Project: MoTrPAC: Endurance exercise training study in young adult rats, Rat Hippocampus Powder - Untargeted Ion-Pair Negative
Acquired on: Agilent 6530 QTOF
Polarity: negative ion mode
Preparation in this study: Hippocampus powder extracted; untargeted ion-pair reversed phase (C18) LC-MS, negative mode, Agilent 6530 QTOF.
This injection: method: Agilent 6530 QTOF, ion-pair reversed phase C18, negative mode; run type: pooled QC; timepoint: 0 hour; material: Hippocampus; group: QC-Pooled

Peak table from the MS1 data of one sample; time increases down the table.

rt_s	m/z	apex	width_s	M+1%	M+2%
257	643.983	1.2e3	8	-	-
257	88.041	1.2e3	7	-	-
259	113.927	1.8e3	7	-	-
259	117.922	9.5e2	9	-	-
264	498.173	1.9e3	11	27	-
266	1122.959	3.5e3	4	43	-
266	965.998	2.5e3	5	-	-
266	1155.973	2.3e3	5	-	-
266	1062.016	1.7e3	6	-	-
266	119.036	1.1e3	6	-	-
267	365.135	1.7e3	8	36	-
269	465.061	1.1e3	7	-	-
271	216.854	1.4e3	35	-	-
275	451.112	1.3e3	6	-	-
276	442.081	1.0e3	10	-	-
276	940.000	9.7e2	12	-	-
276	360.164	9.5e2	8	-	-
279	134.895	9.2e2	19	-	-
281	158.939	4.3e3	43	-	-
281	1122.955	9.5e2	10	-	-
283	201.958	1.1e3	8	-	-
283	199.852	1.1e3	22	-	-
284	118.925	1.7e3	19	-	-
285	117.929	9.6e2	26	-	-
290	234.976	1.2e3	16	-	-
292	383.115	2.0e3	11	-	-
292	871.221	1.0e3	11	-	-
293	141.017	1.1e3	7	-	-
293	365.920	1.1e3	25	-	-
296	634.152	1.2e3	18	-	-
296	651.106	1.1e3	11	-	-
296	796.205	1.0e3	13	-	-
297	428.027	4.2e3	14	24	-
297	645.090	2.1e3	12	27	-
297	99.926	1.2e3	31	-	-
297	601.040	1.1e3	14	-	-
298	569.103	3.9e3	13	30	-
298	975.207	3.0e3	12	40	16
298	660.053	1.3e3	11	-	-
298	766.194	1.2e3	10	-	-
